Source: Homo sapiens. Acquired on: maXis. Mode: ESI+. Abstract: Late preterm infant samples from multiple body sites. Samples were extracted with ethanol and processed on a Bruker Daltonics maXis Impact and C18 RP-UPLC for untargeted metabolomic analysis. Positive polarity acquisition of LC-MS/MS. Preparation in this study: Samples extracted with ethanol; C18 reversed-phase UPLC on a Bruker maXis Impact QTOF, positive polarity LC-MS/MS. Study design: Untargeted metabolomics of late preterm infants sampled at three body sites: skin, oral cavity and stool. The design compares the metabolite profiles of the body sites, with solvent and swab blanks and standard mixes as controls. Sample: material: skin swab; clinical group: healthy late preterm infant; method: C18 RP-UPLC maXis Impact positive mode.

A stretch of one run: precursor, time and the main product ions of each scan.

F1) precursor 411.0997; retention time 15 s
143.020[11]
147.015[10]
161.029[30]
173.030[14]
185.028[25]
203.046[16]
227.043[17]
231.043[10]
233.064[100]
245.051[48]
246.052[11]
249.044[9]
263.062[13]
291.054[10]

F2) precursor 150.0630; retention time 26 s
77.040[24]
95.049[27]
105.036[100]
106.048[11]
150.061[5]

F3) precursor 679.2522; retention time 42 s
337.105[53]
338.106[11]
365.136[100]
366.139[24]

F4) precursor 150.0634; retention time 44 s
77.039[15]
95.049[30]
105.035[100]
106.049[5]

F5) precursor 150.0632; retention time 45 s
77.039[21]
95.050[32]
105.035[100]
105.066[5]
106.037[8]

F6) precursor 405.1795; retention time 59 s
105.033[4]
181.054[6]
199.064[33]
217.074[100]
218.079[7]
227.060[7]
235.085[32]
245.069[56]
246.072[7]
263.079[39]

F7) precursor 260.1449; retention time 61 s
105.038[20]
118.047[30]
125.096[52]
144.063[24]
144.996[20]
163.006[26]
171.086[100]
180.090[64]
197.015[23]
199.065[31]
215.022[48]
217.074[64]

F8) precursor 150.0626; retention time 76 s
77.040[19]
95.032[5]
95.049[31]
105.035[100]
106.045[5]

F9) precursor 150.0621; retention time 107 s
77.041[12]
95.051[29]
105.034[100]
106.036[5]

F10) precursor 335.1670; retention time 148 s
105.033[36]
106.037[10]
137.055[12]
149.060[100]
150.061[81]
160.991[9]
167.070[20]
178.999[9]
215.021[19]
303.141[58]
335.169[10]

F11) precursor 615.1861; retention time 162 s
301.071[13]
337.104[100]
338.105[16]

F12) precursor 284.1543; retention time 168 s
149.057[12]
153.051[14]
163.073[18]
167.070[59]
168.077[13]
195.100[22]
196.072[11]
197.013[11]
205.093[11]
215.060[11]
233.064[14]
265.140[100]
282.133[13]
284.151[31]

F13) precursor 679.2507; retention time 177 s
337.104[49]
338.108[9]
365.134[100]
366.138[17]

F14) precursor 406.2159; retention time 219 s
133.086[12]
149.060[6]
177.112[8]
207.056[6]
251.077[8]
257.039[6]
267.082[6]
277.094[11]
391.202[7]
403.211[13]
403.705[23]
404.212[13]
404.703[6]
406.215[100]

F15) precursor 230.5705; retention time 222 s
77.039[5]
95.050[9]
105.034[92]
106.037[10]
145.017[5]
149.059[49]
150.063[7]
160.990[14]
163.026[7]
179.001[33]
197.011[68]
198.015[5]
215.022[100]
216.026[8]

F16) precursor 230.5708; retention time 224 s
77.039[11]
95.049[14]
105.034[99]
106.039[12]
149.059[58]
150.063[7]
160.990[15]
163.027[7]
179.001[35]
197.011[67]
198.015[9]
215.022[100]
216.026[12]

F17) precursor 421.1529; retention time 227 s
105.033[22]
149.059[100]
150.060[10]
211.064[7]
211.094[20]
215.018[5]
229.074[31]
247.084[61]
248.087[5]
421.155[11]

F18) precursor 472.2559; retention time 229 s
89.061[7]
133.084[8]
177.111[7]
233.077[35]
261.107[24]
262.114[5]
263.123[6]
265.138[15]
267.155[5]
447.234[7]
469.241[19]
469.751[17]
470.253[7]
472.257[100]

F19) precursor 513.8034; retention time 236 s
80.056[18]
89.061[23]
124.080[17]
133.087[58]
134.085[15]
166.085[17]
177.111[21]
211.168[31]
233.076[37]
285.065[18]
305.135[100]

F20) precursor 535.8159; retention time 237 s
89.061[62]
133.087[100]
144.076[30]
166.090[25]
177.113[49]
233.075[29]
311.251[25]
333.056[27]
337.104[85]
347.166[37]
513.270[25]
533.249[27]
533.286[71]
534.295[23]

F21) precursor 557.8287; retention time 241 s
89.059[43]
124.081[30]
133.086[100]
144.074[28]
149.057[35]
177.113[37]
229.071[22]
247.086[34]
259.086[30]
261.103[24]
277.095[54]
337.102[54]
349.199[23]
555.190[37]

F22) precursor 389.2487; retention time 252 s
155.106[3]
163.066[3]
167.070[5]
217.080[20]
235.095[8]
247.076[4]
249.094[3]
289.138[3]
324.092[4]
333.160[4]
387.235[3]
389.248[100]

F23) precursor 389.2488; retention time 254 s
167.071[7]
195.064[5]
217.079[7]
235.070[5]
246.072[5]
247.083[6]
279.102[5]
333.172[6]
387.167[7]
387.227[11]
389.250[100]

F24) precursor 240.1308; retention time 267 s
95.049[6]
105.034[100]
106.036[13]
163.075[21]

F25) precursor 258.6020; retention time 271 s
95.050[5]
105.034[100]
106.036[9]
160.991[7]
163.075[44]
164.079[6]
179.001[16]
197.012[33]
215.022[47]

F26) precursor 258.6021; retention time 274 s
95.048[4]
105.034[100]
106.038[10]
160.990[6]
163.074[43]
164.078[5]
179.000[13]
197.012[25]
211.028[5]
215.021[39]
233.033[4]

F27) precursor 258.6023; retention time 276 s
95.050[5]
105.034[100]
106.036[9]
160.991[12]
163.074[41]
164.078[7]
179.001[27]
197.011[58]
198.016[6]
215.022[93]
216.026[6]
233.032[5]

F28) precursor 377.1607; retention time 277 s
105.033[20]
145.070[7]
179.001[24]
191.058[7]
197.012[39]
197.082[22]
206.087[9]
209.066[8]
215.022[64]
258.100[100]
277.074[7]
295.085[46]
296.090[6]
313.095[30]

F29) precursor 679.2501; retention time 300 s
247.085[5]
337.103[60]
338.105[13]
351.214[9]
353.227[7]
365.135[100]
366.138[20]
367.114[6]
677.386[5]

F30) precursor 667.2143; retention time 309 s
337.103[51]
338.112[11]
353.099[100]
353.224[6]
354.100[18]

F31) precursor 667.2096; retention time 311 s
335.183[9]
337.104[82]
338.107[16]
351.200[4]
353.099[100]
353.223[9]
354.103[28]
622.028[9]
665.345[6]
665.409[7]

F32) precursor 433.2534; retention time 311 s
105.031[17]
161.095[17]
227.126[16]
399.246[20]
431.205[29]
431.243[56]
433.255[100]

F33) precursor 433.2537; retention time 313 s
97.102[17]
125.096[19]
141.089[15]
149.060[15]
187.129[16]
189.114[28]
215.022[22]
227.128[36]
233.076[15]
243.157[14]
245.138[24]
431.204[24]
431.256[59]
433.254[100]

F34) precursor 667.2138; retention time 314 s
227.140[5]
335.183[8]
335.216[4]
337.105[97]
338.104[19]
353.099[100]
354.104[23]
549.238[6]
609.250[14]
665.381[5]

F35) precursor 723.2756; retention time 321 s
337.104[12]
409.161[100]
410.165[24]
411.166[5]

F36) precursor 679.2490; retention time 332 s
337.105[52]
338.107[12]
365.135[100]
366.138[25]
367.174[4]
385.192[9]

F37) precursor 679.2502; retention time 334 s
335.216[4]
337.103[55]
338.108[9]
365.136[100]
366.139[21]
385.188[7]

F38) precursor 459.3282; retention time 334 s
217.076[3]
280.260[3]
351.180[3]
457.257[4]
457.317[13]
459.330[100]

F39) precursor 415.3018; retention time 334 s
120.086[5]
149.061[6]
163.074[5]
181.128[5]
385.188[5]
413.193[5]
413.286[11]
415.303[100]

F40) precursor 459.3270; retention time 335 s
133.100[3]
149.063[5]
259.106[4]
261.102[3]
457.220[3]
457.315[16]
459.329[100]

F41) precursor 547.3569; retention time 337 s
125.095[7]
171.099[8]
189.111[10]
227.126[7]
233.078[16]
245.139[6]
261.109[8]
335.185[6]
335.219[9]
337.105[100]
338.109[24]
387.235[16]
431.281[5]
545.343[35]

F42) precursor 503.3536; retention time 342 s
149.057[5]
233.076[3]
261.102[4]
317.167[7]
345.205[4]
399.154[6]
500.193[5]
501.293[10]
501.336[18]
503.355[100]

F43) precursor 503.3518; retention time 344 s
127.069[4]
137.102[4]
261.108[6]
317.170[16]
399.157[4]
501.287[12]
501.335[31]
503.355[100]

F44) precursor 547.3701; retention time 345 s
133.084[5]
191.104[4]
227.126[7]
233.076[14]
235.089[4]
285.154[4]
335.216[4]
337.105[88]
338.110[17]
351.180[4]
545.355[37]
547.376[100]

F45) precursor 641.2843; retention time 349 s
125.093[8]
213.114[9]
227.127[74]
245.068[14]
263.078[21]
301.093[11]
335.218[11]
337.102[15]
415.163[14]
453.179[83]
454.187[19]
471.191[56]
639.334[15]
641.285[100]

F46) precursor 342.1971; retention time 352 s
81.070[5]
105.034[100]
106.036[11]
109.102[7]
137.096[9]
163.075[80]
164.075[12]
342.197[14]

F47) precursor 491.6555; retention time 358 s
105.034[28]
149.060[52]
150.063[5]
197.012[6]
215.022[9]
267.054[6]
285.064[8]
334.096[100]
335.098[13]
371.080[12]
389.090[8]
475.106[27]
476.110[7]

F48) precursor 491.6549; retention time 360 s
105.034[30]
149.060[53]
150.063[6]
197.012[6]
215.022[10]
267.054[6]
285.065[8]
334.096[100]
335.099[13]
371.080[12]
389.091[9]
475.106[28]
476.109[8]

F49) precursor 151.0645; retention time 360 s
77.040[19]
95.050[31]
96.052[4]
105.036[100]
106.038[15]
149.060[18]

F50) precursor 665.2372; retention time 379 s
337.104[72]
338.109[16]
351.120[100]
352.124[21]

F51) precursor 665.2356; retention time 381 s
337.104[80]
338.108[16]
351.120[100]
352.123[23]
371.209[9]

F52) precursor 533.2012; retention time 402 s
105.034[81]
163.075[96]
164.078[11]
215.023[16]
301.109[35]
362.128[99]
363.131[11]
381.102[14]
399.112[55]
400.115[12]
503.138[100]
504.141[29]
521.148[36]
522.152[11]

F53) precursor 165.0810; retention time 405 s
77.040[17]
95.050[29]
105.035[100]
106.039[15]

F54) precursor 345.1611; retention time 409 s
105.034[99]
106.038[9]
163.075[100]
164.079[11]

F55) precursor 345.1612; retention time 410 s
105.034[99]
106.038[8]
163.076[100]
164.079[11]

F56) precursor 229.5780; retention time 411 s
95.049[10]
105.035[55]
160.991[16]
163.072[4]
179.002[19]
197.013[63]
198.018[5]
215.024[100]

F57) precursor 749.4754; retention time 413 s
89.063[5]
121.066[3]
124.084[3]
133.089[11]
144.080[3]
166.094[3]
177.117[6]
247.211[7]
291.239[6]
407.214[3]
746.454[6]
746.960[7]
747.463[3]
749.465[100]

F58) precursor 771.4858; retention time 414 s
89.063[3]
133.089[11]
144.080[3]
166.093[3]
177.116[5]
247.211[8]
291.239[6]
407.212[2]
427.118[3]
451.239[2]
768.467[6]
768.978[5]
769.487[4]
771.479[100]

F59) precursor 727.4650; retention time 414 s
89.063[35]
124.084[20]
133.089[100]
144.080[25]
166.094[21]
177.116[45]
188.107[19]
247.211[62]
291.239[45]
407.213[21]
451.242[20]
724.442[66]
724.943[47]
725.457[31]

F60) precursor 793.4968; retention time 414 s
89.063[3]
133.089[10]
144.081[4]
166.095[3]
177.118[5]
210.123[2]
247.211[7]
291.239[6]
407.212[2]
451.241[3]
790.484[6]
790.997[7]
791.508[5]
793.492[100]

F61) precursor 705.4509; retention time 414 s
365.145[100]
366.148[20]

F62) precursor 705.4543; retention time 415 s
365.148[100]
366.152[20]
705.445[21]

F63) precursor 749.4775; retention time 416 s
89.063[4]
133.090[8]
144.082[4]
166.096[3]
177.118[5]
247.215[5]
291.240[5]
407.216[3]
451.244[3]
495.273[3]
746.465[5]
746.972[5]
747.482[3]
749.473[100]

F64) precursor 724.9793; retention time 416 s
89.064[38]
121.069[34]
124.085[24]
133.090[100]
144.083[35]
166.096[31]
177.118[52]
247.213[70]
291.242[54]
365.148[60]
407.218[23]
423.213[34]
451.245[28]
721.495[22]

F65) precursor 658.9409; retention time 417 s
89.063[52]
121.070[33]
133.091[100]
144.081[38]
147.086[24]
165.097[25]
166.096[33]
177.120[53]
188.111[28]
247.215[91]
291.243[65]
365.149[56]
407.219[28]
451.246[38]

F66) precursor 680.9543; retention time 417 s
89.064[12]
121.069[8]
133.090[30]
144.082[8]
166.096[9]
177.119[13]
247.214[19]
291.242[14]
337.117[39]
341.280[10]
365.149[100]
366.152[20]
677.469[10]
678.473[8]

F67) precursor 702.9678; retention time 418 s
89.064[28]
121.069[16]
133.090[60]
144.082[23]
165.096[12]
166.096[14]
177.118[27]
188.112[10]
247.215[46]
291.242[37]
365.150[100]
407.222[14]
451.246[16]
495.272[12]

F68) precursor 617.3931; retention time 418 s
89.063[3]
121.070[4]
133.091[7]
177.118[3]
247.214[5]
291.242[3]
319.236[5]
478.007[3]
540.025[8]
558.036[3]
614.381[9]
614.884[6]
615.386[3]
617.390[100]

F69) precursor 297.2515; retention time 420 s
81.073[22]
93.073[9]
95.089[30]
107.090[9]
109.104[22]
127.116[7]
135.121[15]
137.137[7]
149.136[7]
153.132[6]
155.148[28]
169.127[100]
170.131[6]
279.239[8]

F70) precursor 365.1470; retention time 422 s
105.035[4]
163.083[3]
233.074[4]
241.225[5]
243.110[3]
275.164[10]
365.146[100]

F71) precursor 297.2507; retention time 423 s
81.073[12]
93.074[8]
95.089[26]
107.089[8]
109.104[18]
121.104[12]
123.119[5]
135.121[11]
153.131[23]
169.127[14]
169.163[31]
183.143[100]
184.147[14]
251.243[18]

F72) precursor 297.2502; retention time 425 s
69.074[16]
81.074[30]
83.089[21]
93.073[33]
95.089[48]
107.089[33]
109.105[36]
121.105[26]
135.120[50]
153.132[100]
169.127[18]
169.163[29]
183.142[92]
251.244[27]

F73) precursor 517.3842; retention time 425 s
89.062[1]
121.065[1]
133.090[1]
177.117[1]
247.213[1]
407.208[1]
451.245[1]
515.338[3]
517.385[100]

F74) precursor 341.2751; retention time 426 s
105.036[39]
107.089[2]
133.103[2]
163.080[42]
164.081[4]
339.228[4]
341.275[100]

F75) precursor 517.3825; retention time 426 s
85.105[1]
89.065[1]
133.090[3]
177.116[1]
275.116[1]
407.206[1]
495.270[1]
515.330[3]
515.376[2]
517.386[100]

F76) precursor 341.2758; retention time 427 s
105.037[42]
106.042[4]
163.030[2]
163.079[40]
164.084[2]
233.075[2]
318.217[2]
321.131[2]
339.234[5]
341.276[100]

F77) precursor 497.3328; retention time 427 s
89.062[5]
121.069[1]
133.090[4]
144.080[2]
177.116[4]
241.222[9]
319.141[2]
451.225[1]
481.280[1]
494.327[12]
494.827[10]
495.249[1]
495.322[7]
497.333[100]

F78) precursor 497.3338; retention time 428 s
89.064[3]
102.071[1]
133.089[9]
144.081[2]
177.114[3]
241.223[5]
277.102[2]
289.168[2]
319.147[2]
472.318[2]
494.325[14]
494.824[9]
495.325[5]
497.333[100]

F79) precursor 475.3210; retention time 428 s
472.311[10]
472.814[8]
473.359[100]
475.320[43]

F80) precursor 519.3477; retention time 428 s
133.089[4]
516.338[11]
516.838[5]
517.386[99]
519.347[100]

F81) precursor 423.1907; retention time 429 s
105.040[2]
145.107[2]
274.188[4]
301.149[35]
302.152[5]
335.204[2]
339.230[2]
353.213[10]
354.214[3]
371.220[19]
372.222[4]
420.293[30]
421.293[6]
423.191[100]

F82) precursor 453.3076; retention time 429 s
89.063[7]
133.091[10]
177.111[3]
241.223[6]
251.088[5]
275.118[2]
277.105[6]
371.219[3]
428.288[4]
428.788[2]
450.296[47]
450.799[25]
451.303[11]
453.305[100]

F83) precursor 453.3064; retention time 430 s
89.063[9]
133.090[11]
177.117[5]
251.086[4]
275.116[3]
277.097[3]
321.132[2]
371.218[2]
428.287[5]
428.786[3]
450.297[41]
450.800[27]
451.300[8]
453.307[100]

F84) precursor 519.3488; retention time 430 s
89.062[3]
133.091[5]
516.336[11]
516.840[8]
517.385[78]
519.347[100]

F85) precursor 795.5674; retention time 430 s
133.089[1]
793.551[3]
795.567[100]

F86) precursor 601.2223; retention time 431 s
89.062[2]
133.090[5]
177.118[2]
233.084[12]
234.088[2]
261.120[1]
365.149[1]
381.104[18]
382.109[4]
421.137[1]
479.182[12]
480.186[4]
599.376[2]
601.221[100]

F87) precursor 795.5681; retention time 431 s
133.090[1]
793.551[2]
795.567[100]

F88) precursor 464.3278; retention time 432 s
85.106[14]
89.063[60]
133.090[100]
177.121[37]
289.172[26]
318.215[25]
333.196[40]
371.221[13]
419.237[17]
433.206[23]
445.311[13]
451.216[20]
461.304[24]
461.342[24]

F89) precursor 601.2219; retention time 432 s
89.063[2]
133.090[4]
177.116[3]
233.085[20]
234.087[3]
261.116[2]
381.106[23]
382.108[6]
409.137[1]
479.180[11]
480.185[4]
598.508[1]
599.376[1]
601.222[100]

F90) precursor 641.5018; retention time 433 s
85.104[10]
87.049[8]
89.063[60]
117.094[10]
133.090[100]
134.095[6]
149.065[6]
177.117[52]
178.118[9]
221.143[12]
406.265[5]
459.287[7]
639.426[75]
639.903[7]

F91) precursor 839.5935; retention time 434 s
133.089[1]
836.645[1]
837.578[1]
839.594[100]
